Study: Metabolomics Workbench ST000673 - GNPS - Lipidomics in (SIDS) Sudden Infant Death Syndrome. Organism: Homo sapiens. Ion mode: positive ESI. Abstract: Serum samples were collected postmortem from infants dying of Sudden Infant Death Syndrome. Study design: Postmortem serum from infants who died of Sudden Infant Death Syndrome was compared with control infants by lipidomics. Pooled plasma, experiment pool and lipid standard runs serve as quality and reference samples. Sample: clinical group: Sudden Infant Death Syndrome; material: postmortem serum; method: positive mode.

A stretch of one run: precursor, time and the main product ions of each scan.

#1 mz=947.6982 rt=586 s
503.351 1
603.540 1
771.643 11
773.654 1
798.662 1
846.713 1
887.534 1
912.776 1
912.810 1
947.710 100

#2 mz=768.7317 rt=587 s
467.410 34
468.413 84
469.417 100
495.432 15
521.457 21
522.460 72
523.463 86
550.491 47
551.495 81
579.525 17

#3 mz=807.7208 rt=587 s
59.063 12
184.073 2
805.119 1
807.719 100

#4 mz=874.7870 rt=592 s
74.098 14
100.114 1
184.075 2
594.467 1
646.487 1
787.607 8
871.916 1
871.992 1
874.782 100

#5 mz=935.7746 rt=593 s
59.064 4
823.672 3
850.695 17
875.622 6
876.617 2
899.676 2
899.705 1
900.742 2
918.706 1
935.772 100

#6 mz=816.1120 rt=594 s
124.998 5
184.072 100
185.075 4
495.424 9
519.432 4
519.450 15
599.479 9

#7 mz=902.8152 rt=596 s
74.098 4
101.110 1
102.128 14
184.072 3
787.592 2
815.625 1
815.663 1
815.705 5
843.610 1
902.809 100

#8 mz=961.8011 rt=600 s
59.063 4
599.508 6
874.731 3
876.716 16
901.725 43
903.732 30
926.780 3
926.817 3
944.809 4
961.795 100

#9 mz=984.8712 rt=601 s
902.727 100
952.806 4

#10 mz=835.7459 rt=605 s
59.064 6
184.074 3
537.487 1
547.473 1
652.605 2
734.554 2
776.584 4
776.621 1
817.807 1
835.745 100

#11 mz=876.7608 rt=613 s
575.500 25
576.505 43
577.507 87
578.516 100
579.519 65
580.530 23
601.510 44
602.515 75
603.519 51
859.753 78

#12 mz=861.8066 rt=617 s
561.488 34
562.491 63
563.503 12
564.504 27
588.506 13
601.520 10
602.523 21
603.534 36
604.538 100
844.746 10

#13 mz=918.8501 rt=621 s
88.113 13
612.886 8
613.892 100
614.896 74
615.899 4
918.846 47

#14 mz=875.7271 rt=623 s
263.238 6
575.502 65
576.506 85
577.517 63
578.520 84
601.518 69
602.521 100
604.535 8
840.753 6
858.762 40

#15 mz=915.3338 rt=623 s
609.868 8
610.872 65
611.879 67
612.885 49
613.892 21
614.896 3
915.331 100

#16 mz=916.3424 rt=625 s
610.872 10
611.877 64
612.884 65
613.890 34
614.894 4
916.336 100

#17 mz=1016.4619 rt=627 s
116.144 100
132.141 11
369.357 12
601.512 13
905.739 9
929.735 9
931.766 80
972.741 11
999.701 7
1016.468 43

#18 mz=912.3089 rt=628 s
591.534 15
607.857 16
608.859 20
609.868 16
610.872 13
611.876 6
612.887 6
894.861 29
895.781 5
912.310 100

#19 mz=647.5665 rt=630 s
116.139 1
135.117 1
241.198 2
259.239 1
281.271 1
361.313 1
364.316 1
367.336 14
369.354 8
647.573 100

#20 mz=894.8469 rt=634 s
88.113 12
324.094 3
325.100 3
807.571 9
817.671 4
829.667 13
847.693 3
859.711 16
877.732 3
894.838 100

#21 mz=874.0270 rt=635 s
575.499 48
576.507 100
577.511 77
600.507 70
758.573 30
786.566 39
786.610 81
856.734 37
856.778 46
856.843 29

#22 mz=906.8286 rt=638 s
577.508 2
601.519 2
603.526 7
604.528 9
605.542 12
606.545 10
607.552 9
608.563 6
609.568 3
906.831 100

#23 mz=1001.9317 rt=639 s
88.114 8
89.115 2
116.143 21
117.148 5
352.361 3
630.631 1
886.731 1
1001.924 100

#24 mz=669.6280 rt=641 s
369.350 26
370.355 81
371.358 100
372.361 48
669.627 65

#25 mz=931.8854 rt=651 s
601.518 46
602.521 86
603.534 10
604.536 14
630.553 13
631.564 46
632.568 100
633.580 41
634.585 86
914.823 19

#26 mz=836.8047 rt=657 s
184.072 9
537.522 59
563.538 100
577.517 14
653.604 7
735.565 8
776.594 6
777.609 10
819.786 20
836.799 68

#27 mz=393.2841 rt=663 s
149.025 100
150.028 100
151.032 65
167.033 12
168.038 14
169.037 16
280.160 8
287.901 6
297.934 9
376.236 17

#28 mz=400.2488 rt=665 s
88.114 100
271.146 4
382.311 7
383.281 7
383.363 7
400.254 35

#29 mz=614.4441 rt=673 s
103.041 2
133.082 2
177.115 2
281.012 4
309.052 2
429.232 15
563.342 5
579.376 4
579.538 2
614.446 100

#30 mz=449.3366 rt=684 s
59.063 33
88.114 5
350.339 3
366.224 3
368.340 3
389.222 2
408.175 2
414.312 2
432.328 2
449.342 100

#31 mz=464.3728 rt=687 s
74.099 83
88.114 4
102.128 5
343.017 7
429.384 4
447.111 4
447.348 3
464.373 100

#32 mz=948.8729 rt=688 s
369.349 11
649.589 56
650.594 16
651.600 29
948.869 100

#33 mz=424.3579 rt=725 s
88.114 5
89.061 12
133.086 19
177.113 5
239.149 100
407.336 37
424.363 99

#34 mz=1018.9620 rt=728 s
549.490 1
577.517 3
605.551 7
633.582 10
661.613 14
689.644 10
717.674 7
719.691 20
745.703 4
1018.973 100

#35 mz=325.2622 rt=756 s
88.113 100
208.169 18
222.976 10
223.107 10
238.155 19
242.186 12
264.987 23
266.187 9
283.173 14
308.258 12

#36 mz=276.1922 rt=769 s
88.114 9
158.013 9
161.096 25
217.159 9
220.132 8
233.190 13
234.185 97
241.144 8
259.181 14
276.195 100

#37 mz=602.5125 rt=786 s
88.113 38
133.087 2
416.261 3
417.260 6
602.506 100

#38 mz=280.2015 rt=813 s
88.114 63
89.116 33
98.976 37
149.023 100
150.026 87
160.004 26
201.046 32
202.049 60
238.157 38
280.199 86

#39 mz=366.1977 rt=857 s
88.113 66
201.047 11
223.107 4
279.093 100
331.252 5
366.198 34

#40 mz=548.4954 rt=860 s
107.050 16
149.060 40
163.112 6
167.070 20
419.352 90
475.413 100
531.476 15

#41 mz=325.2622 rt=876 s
88.113 71
208.169 11
223.107 12
224.103 6
224.132 7
224.177 5
238.155 12
242.184 9
264.988 21
325.267 100

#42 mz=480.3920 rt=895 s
88.113 73
89.117 26
445.366 7
463.376 10
480.394 100

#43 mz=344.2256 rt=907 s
88.113 6
98.985 13
174.992 10
215.025 5
251.000 11
327.008 30
327.078 100
327.202 14
344.229 16

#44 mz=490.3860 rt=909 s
83.087 4
88.114 9
100.113 51
149.029 2
407.196 3
412.230 2
413.345 2
473.269 3
473.348 3
490.389 100

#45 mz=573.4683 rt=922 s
59.064 20
513.189 2
573.464 100

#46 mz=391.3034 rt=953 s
149.024 100
167.034 13
279.160 7

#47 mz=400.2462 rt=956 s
88.113 100
271.152 6
383.280 8
400.249 52

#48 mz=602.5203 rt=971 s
88.114 45
416.256 5
417.261 7
602.514 100

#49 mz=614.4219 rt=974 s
100.112 9
133.084 17
177.112 11
281.015 18
429.235 100
563.342 21
579.373 20
579.532 24
597.388 12
597.453 13

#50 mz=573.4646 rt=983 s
59.063 20
513.176 3
556.294 1
573.464 100

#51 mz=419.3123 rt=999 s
71.087 9
85.103 7
88.113 8
127.148 9
149.023 51
275.162 14
293.176 6
384.324 7
402.346 8
419.316 100

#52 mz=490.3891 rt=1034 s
83.088 4
88.114 8
100.113 52
391.288 3
473.322 5
490.389 100

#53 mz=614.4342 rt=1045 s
100.113 10
103.041 10
133.086 16
177.112 12
281.016 15
429.233 100
563.344 24
579.372 24
579.534 24
597.383 13

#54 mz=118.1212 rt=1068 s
58.068 20
72.083 13
74.062 4
86.098 100
100.113 6
101.121 11
118.123 93

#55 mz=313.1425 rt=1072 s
91.056 65
149.024 100
205.087 26
239.071 5
313.146 49

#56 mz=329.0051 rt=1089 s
98.984 95
100.110 6
174.992 41
176.988 22
227.912 9
250.998 27
252.997 41
270.147 9
310.819 8
329.004 100

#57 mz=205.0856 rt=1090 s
84.997 49
103.007 49
118.083 70
127.957 60
145.055 55
169.966 100
170.087 52
170.965 79
187.991 52
188.131 46

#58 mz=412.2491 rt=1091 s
83.087 10
88.114 17
100.113 65
310.882 3
325.289 26
371.324 4
377.273 4
395.388 12
412.252 100

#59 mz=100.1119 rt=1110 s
53.041 4
55.058 100
83.087 87
100.114 96
